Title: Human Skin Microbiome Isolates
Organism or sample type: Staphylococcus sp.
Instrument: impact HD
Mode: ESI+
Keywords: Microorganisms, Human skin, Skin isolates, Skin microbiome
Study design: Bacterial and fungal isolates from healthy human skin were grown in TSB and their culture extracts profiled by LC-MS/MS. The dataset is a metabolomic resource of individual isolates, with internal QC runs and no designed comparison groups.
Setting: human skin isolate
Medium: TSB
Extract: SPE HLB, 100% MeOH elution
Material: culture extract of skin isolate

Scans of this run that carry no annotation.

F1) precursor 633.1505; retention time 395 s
strong (>30%): 633.1491
medium (5-30%): 357.0590
weak (<5%): 223.0448 224.0512 225.0378 227.0227 281.0405 284.9961 285.9960 286.9955 299.0524 300.0511 301.0477 302.0486 355.0639 356.0593 358.0598 359.0241 361.0162 371.0933 373.0889 431.0786

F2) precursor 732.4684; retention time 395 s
strong (>30%): 732.4681
medium (5-30%): 676.4055 730.4559
weak (<5%): 602.3260 674.3904 675.4013 677.4095 678.4205

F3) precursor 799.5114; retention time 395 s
strong (>30%): 407.2330 488.2954 799.5115
medium (5-30%): 279.1425 408.2398 489.2968 663.4164
weak (<5%): 151.0479 194.9811 219.1061 298.1291 360.2044 361.2050 409.2448 429.1977 503.2815 578.3518 664.4110 743.4576 796.5179 797.0231 797.5050

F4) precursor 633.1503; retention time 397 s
strong (>30%): 633.1511
medium (5-30%): 357.0586
weak (<5%): 73.0136 203.0521 225.0230 263.1119 277.1346 284.1151 284.9974 286.9988 299.0473 301.0503 302.1290 330.1237 351.2043 352.2147 355.0585 356.0620 373.0927 630.4160 631.4061

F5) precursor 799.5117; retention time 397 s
strong (>30%): 407.2337 488.2953 799.5119
medium (5-30%): 279.1426 408.2362 489.2956 578.3483 663.4037 664.4185 732.4663
weak (<5%): 219.1055 266.1325 347.1940 409.2357 429.2011 475.2798 503.2714 577.3488 579.3478 651.4165 652.4258 796.5156

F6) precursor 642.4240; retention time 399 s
strong (>30%): 642.4237
weak (<5%): 85.0702 133.0582 170.9928 261.0621 263.0718 295.1347 307.0662 311.2797 317.1340 564.4592 639.3622 639.4105 640.3577

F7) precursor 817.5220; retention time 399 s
strong (>30%): 817.5239
weak (<5%): 279.1483 647.4039 663.4085 761.4645 762.4615 814.5347 815.5370

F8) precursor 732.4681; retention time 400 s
strong (>30%): 730.4532 732.4677
medium (5-30%): 674.3865 676.4041
weak (<5%): 194.9832 279.1422 675.3939 677.4123 729.0009 729.5026

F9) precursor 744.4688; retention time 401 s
strong (>30%): 744.4688
weak (<5%): 614.3232 632.3331 688.4067 689.4097 690.4131

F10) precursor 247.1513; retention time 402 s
strong (>30%): 124.0595 148.0622
medium (5-30%): 98.0305 107.0307 120.0532 125.0603 154.0510 165.0904
weak (<5%): 171.0651 189.0931

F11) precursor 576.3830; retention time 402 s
strong (>30%): 576.3823
weak (<5%): 89.0271 166.0654 177.0908 221.1232 574.4183

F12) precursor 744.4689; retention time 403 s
strong (>30%): 744.4683
medium (5-30%): 688.4051
weak (<5%): 614.3247 632.3415 689.4091 690.4180

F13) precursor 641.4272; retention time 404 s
strong (>30%): 187.0547 215.0524 219.0474 233.0642 235.0802 243.0505 261.0615 263.0773 275.1143 279.0731 289.1300 307.0699 317.1269
medium (5-30%): 173.0384 217.0675 245.0639 290.1345 318.1299 325.0802 335.1407 363.2079 391.2026

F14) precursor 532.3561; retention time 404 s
strong (>30%): 532.3560
weak (<5%): 89.0261 133.0586 166.0671 284.2513 417.2462 437.1864 495.2932 529.4044 530.3315

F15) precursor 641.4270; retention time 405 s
strong (>30%): 187.0549 215.0522 219.0475 233.0642 243.0490 261.0612 263.0771 279.0733 289.1301 307.0697 317.1271 363.2073 391.2038
medium (5-30%): 173.0375 217.0687 235.0786 261.1335 275.1150 289.0575 290.1339 318.1293 335.1392

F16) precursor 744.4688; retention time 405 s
strong (>30%): 744.4682
weak (<5%): 101.0401 194.9844 226.9352 304.1369 360.2091 407.2255 616.3460 663.3974 688.4048 689.4103 690.4109 691.4317

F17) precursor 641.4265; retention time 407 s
strong (>30%): 215.0518 233.0647 289.1296 317.1275 391.2051
medium (5-30%): 187.0550 216.0566 217.0679 219.0467 235.0809 243.0498 261.0616 261.1341 263.0759 275.1135 279.0725 290.1347 307.0694 307.1414 318.1321 335.1369 363.2076

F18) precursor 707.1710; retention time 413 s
strong (>30%): 707.1703
weak (<5%): 91.0257 167.0322 223.0458 224.0458 225.0267 284.9983 299.0557 300.0515 301.0450 343.0116 355.0619 356.0628 357.0613 358.0609 359.0176 359.0520 360.0191 361.0183 371.0966 431.0760 537.4529

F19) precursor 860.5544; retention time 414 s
strong (>30%): 860.5524
medium (5-30%): 858.5363
weak (<5%): 804.4913 805.4951 857.1931 858.1830

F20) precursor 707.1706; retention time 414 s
strong (>30%): 707.1698
medium (5-30%): 357.0584
weak (<5%): 167.0323 223.0470 224.0472 225.0422 227.0235 283.0347 284.9999 285.9923 286.9961 299.0522 300.0497 301.0438 355.0611 356.0602 358.0606 359.0167 360.0187 361.0142 371.0914 537.4417

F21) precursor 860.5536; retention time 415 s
strong (>30%): 860.5534
medium (5-30%): 858.5382
weak (<5%): 802.4728 804.4920 805.4962 857.2037 858.1945

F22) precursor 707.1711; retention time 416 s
strong (>30%): 707.1708
weak (<5%): 73.0124 223.0477 224.0446 225.0300 284.9981 285.9985 286.9932 299.0473 300.0497 301.0486 355.0619 356.0605 357.0596 358.0630 359.0174 360.0204 361.0163 371.0926 372.0967 373.0882 431.0815

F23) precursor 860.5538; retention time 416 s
strong (>30%): 858.5372 860.5532
weak (<5%): 415.1626 527.3042 802.4695 803.4761 804.4882 805.4856 857.1954 858.2020

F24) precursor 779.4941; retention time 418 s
strong (>30%): 777.4801 779.4946
medium (5-30%): 723.4326
weak (<5%): 650.3602 721.4141 722.4188 724.4354 777.5734

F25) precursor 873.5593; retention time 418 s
strong (>30%): 873.5590
weak (<5%): 299.2464 631.3350 632.3342 645.3440 646.3413 647.3485 816.4938 817.4894

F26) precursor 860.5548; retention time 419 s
strong (>30%): 858.5378 860.5533
medium (5-30%): 415.1698 527.2961 857.1903 858.1917
weak (<5%): 471.2266 528.3013 563.2312 581.2324 791.4952 802.4640 804.4893

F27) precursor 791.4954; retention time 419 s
strong (>30%): 791.4946
medium (5-30%): 735.4287
weak (<5%): 171.0398 184.0535 194.9831 661.3609 679.3795 736.4390 737.4417 787.5434 788.0540 789.5776

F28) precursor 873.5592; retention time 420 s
strong (>30%): 873.5586
weak (<5%): 631.3303 632.3420 633.3442 645.3469 646.3490 816.4903 817.4977 818.5038

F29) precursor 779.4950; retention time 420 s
strong (>30%): 777.4788 779.4948
weak (<5%): 721.4221 722.4151 723.4254 724.4418

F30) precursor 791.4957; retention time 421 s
strong (>30%): 791.4952
medium (5-30%): 735.4345
weak (<5%): 194.9827 661.3564 736.4357 737.4390

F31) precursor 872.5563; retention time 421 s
strong (>30%): 872.5540
weak (<5%): 285.2293 510.4602 631.3277 645.3541 646.3481 816.4880 817.5005 818.4938 819.4974

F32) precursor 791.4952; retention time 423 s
strong (>30%): 791.4951
weak (<5%): 661.3586 735.4324 736.4385

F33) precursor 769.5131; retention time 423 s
strong (>30%): 269.0671 287.0786 315.0757 333.0863 343.1449 351.0984 371.1388 379.0942 389.1517 445.2169
medium (5-30%): 181.0273 289.0957 305.0889 317.0904 334.0897 361.0836 361.1542 390.1558 435.1594 446.2174 463.2255 519.2919

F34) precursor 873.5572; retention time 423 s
strong (>30%): 873.5590
weak (<5%): 101.0400 214.1339 631.3258 645.3450 646.3521 791.4968 816.4980 817.4993 818.4992

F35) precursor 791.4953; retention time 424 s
strong (>30%): 791.4949
medium (5-30%): 735.4317
weak (<5%): 661.3578 736.4365

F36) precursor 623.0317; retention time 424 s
strong (>30%): 477.9852 540.0034 558.0149 623.0318
medium (5-30%): 289.9290 331.9431 351.9513 353.9465 393.9627 413.9691 415.9669 455.9821 457.9771 475.9881 541.0046
weak (<5%): 329.9475

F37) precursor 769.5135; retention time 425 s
strong (>30%): 269.0666 287.0785 315.0750 333.0869 343.1442 351.0974 371.1399 379.0933 389.1512 445.2172
medium (5-30%): 289.0943 305.0924 315.1467 334.0890 361.0833 361.1534 380.0975 417.2218 435.1599 446.2209 463.2281 519.2919

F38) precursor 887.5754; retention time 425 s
strong (>30%): 887.5750
medium (5-30%): 645.3483
weak (<5%): 299.2436 300.2464 524.4691 646.3491 647.3541

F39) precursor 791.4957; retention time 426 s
strong (>30%): 791.4955
medium (5-30%): 735.4314
weak (<5%): 661.3587 736.4360 737.4399

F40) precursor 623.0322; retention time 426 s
strong (>30%): 477.9856 540.0042 558.0144 623.0322
medium (5-30%): 289.9312 331.9427 351.9507 393.9633 413.9703 415.9662 455.9821 457.9789 475.9901 541.0076
weak (<5%): 291.9251

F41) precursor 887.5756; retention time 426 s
strong (>30%): 887.5757
medium (5-30%): 645.3483
weak (<5%): 299.2462 300.2532 524.4759 646.3480 647.3507

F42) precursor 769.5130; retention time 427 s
strong (>30%): 241.0713 269.0664 333.0876 343.1445 371.1409 417.2210 445.2133 519.2938
medium (5-30%): 259.0820 270.0707 287.0786 305.0910 315.0775 315.1484 344.1484 351.0966 361.1541 379.0935 389.1528 418.2236 446.2166 491.2947

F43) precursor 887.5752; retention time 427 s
strong (>30%): 887.5759
medium (5-30%): 645.3463
weak (<5%): 299.2461 300.2473 524.4747 646.3519 647.3509

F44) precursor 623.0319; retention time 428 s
strong (>30%): 477.9846 540.0037 558.0140 623.0314
medium (5-30%): 289.9303 331.9436 351.9512 393.9629 413.9701 415.9666 455.9819 457.9766 475.9900 541.0067 621.4306
weak (<5%): 290.9152 353.9456 395.9596

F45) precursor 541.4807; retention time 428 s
strong (>30%): 299.2458
medium (5-30%): 256.2491 300.2492 523.4670 524.4745
weak (<5%): 81.0381 85.0687 95.0543 97.0698 109.0730 123.0895 125.1050 137.1062 207.1926 225.2052 243.2167 261.2293 283.2513 284.2813 301.2519 311.2791 525.4755

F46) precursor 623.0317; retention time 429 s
strong (>30%): 477.9854 540.0039 558.0145 623.0314
medium (5-30%): 289.9301 331.9425 351.9498 353.9470 393.9626 413.9698 415.9654 455.9821 457.9763 475.9892 541.0074 621.4330
weak (<5%): 125.9643 269.9220 290.9149 291.9258 333.9388 395.9601

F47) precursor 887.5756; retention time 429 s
strong (>30%): 887.5750
medium (5-30%): 645.3456
weak (<5%): 299.2455 300.2481 347.0827 524.4723 646.3522 647.3417

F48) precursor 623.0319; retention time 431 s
strong (>30%): 477.9856 540.0037 558.0134 623.0322
medium (5-30%): 289.9319 331.9431 351.9507 393.9632 413.9696 415.9659 455.9822 457.9775 475.9896 541.0048 621.4347
weak (<5%): 269.9226 290.9135 329.9478 333.9381 353.9466 373.9578 395.9599

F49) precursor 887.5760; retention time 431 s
strong (>30%): 887.5751
medium (5-30%): 645.3466
weak (<5%): 299.2452 300.2506 524.4712 646.3519 647.3534

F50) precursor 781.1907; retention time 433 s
strong (>30%): 781.1890
medium (5-30%): 223.0468 300.0471 355.0615 356.0615 357.0581
weak (<5%): 73.0123 167.0364 224.0467 225.0428 282.0346 284.9999 285.9966 299.0484 301.0446 358.0624 359.0183 360.0200 371.0887 372.0943 373.0941 431.0801

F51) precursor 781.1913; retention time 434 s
strong (>30%): 781.1913
medium (5-30%): 223.0454 284.9965 299.0488 355.0580 356.0617 357.0599
weak (<5%): 224.0469 225.0406 281.0391 286.9932 300.0525 301.0457 358.0604 359.0230 360.0157 361.0216 371.0934 372.0943 373.0853 429.0842 431.0833

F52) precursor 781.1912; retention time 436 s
strong (>30%): 781.1901
medium (5-30%): 223.0452 299.0487 355.0597 356.0627 357.0599
weak (<5%): 224.0479 225.0360 284.9946 285.9975 286.9921 300.0504 301.0493 343.0014 358.0596 359.0210 360.0206 361.0169 371.0922 372.0922 373.0916 431.0809

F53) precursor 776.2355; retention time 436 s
strong (>30%): 299.0489 355.0603 356.0609 359.0183
medium (5-30%): 167.0322 194.9830 223.0464 225.0292 281.0371 284.9969 297.0694 300.0503 301.0484 341.0076 357.0576 360.0193 361.0166 371.0924 372.0915 415.0282 429.0816 430.0827

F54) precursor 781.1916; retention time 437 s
strong (>30%): 781.1900
medium (5-30%): 223.0469 284.9973 299.0497 301.0465 355.0613 356.0628 357.0598 359.0182
weak (<5%): 167.0318 224.0502 225.0252 286.9923 297.0677 300.0505 358.0619 360.0180 361.0170 371.0909 372.0941 373.0905 431.0790

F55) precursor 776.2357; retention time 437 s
strong (>30%): 223.0459 299.0500 355.0608 356.0619 359.0190
medium (5-30%): 149.0207 167.0324 225.0258 281.0371 284.9981 297.0684 300.0500 301.0473 341.0085 357.0567 360.0194 371.0923 372.0952 373.0862 429.0832 430.0848 445.1157

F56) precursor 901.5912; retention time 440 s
strong (>30%): 901.5910
weak (<5%): 314.2617 405.1100 415.1646 433.1049 443.1654 461.1708 499.2296 517.2419 645.3460 646.3503 647.3541 659.3634 660.3612

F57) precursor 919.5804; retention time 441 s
strong (>30%): 919.5801
weak (<5%): 266.1352 863.5117 864.5331

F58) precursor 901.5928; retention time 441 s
strong (>30%): 901.5915
weak (<5%): 299.2525 314.2716 323.0858 341.0940 377.1205 387.1005 405.1071 406.1181 433.1078 434.1092 443.1615 444.1690 471.2285 499.2310 573.3134 574.3112 645.3539 646.3488 659.3694

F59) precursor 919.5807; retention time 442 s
strong (>30%): 919.5815
weak (<5%): 863.5182 864.5223 865.5186

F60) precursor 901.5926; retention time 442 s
strong (>30%): 901.5900
medium (5-30%): 645.3463
weak (<5%): 295.0850 313.2610 323.0847 359.1023 369.0907 387.0999 388.1168 397.1581 405.1189 406.1136 425.1567 433.1029 443.1604 451.1152 461.1787 462.1733 517.2363 573.3024 646.3525 659.3584

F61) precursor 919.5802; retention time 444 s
strong (>30%): 919.5818
weak (<5%): 863.5197 864.5257

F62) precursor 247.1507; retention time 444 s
strong (>30%): 124.0596
medium (5-30%): 107.0307 120.0520 148.0629 165.0905
weak (<5%): 83.0284 98.0299 103.0249 125.0626 149.0674 154.0478 189.0928

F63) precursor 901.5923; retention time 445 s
strong (>30%): 901.5924
weak (<5%): 341.0943 343.1060 387.0969 388.0978 389.1127 397.1649 405.1198 443.1683 445.1736 461.1778 471.2384 499.2327 517.2432 538.4901 573.3046 574.3071 631.3537 645.3482 646.3503 659.3693 660.3738
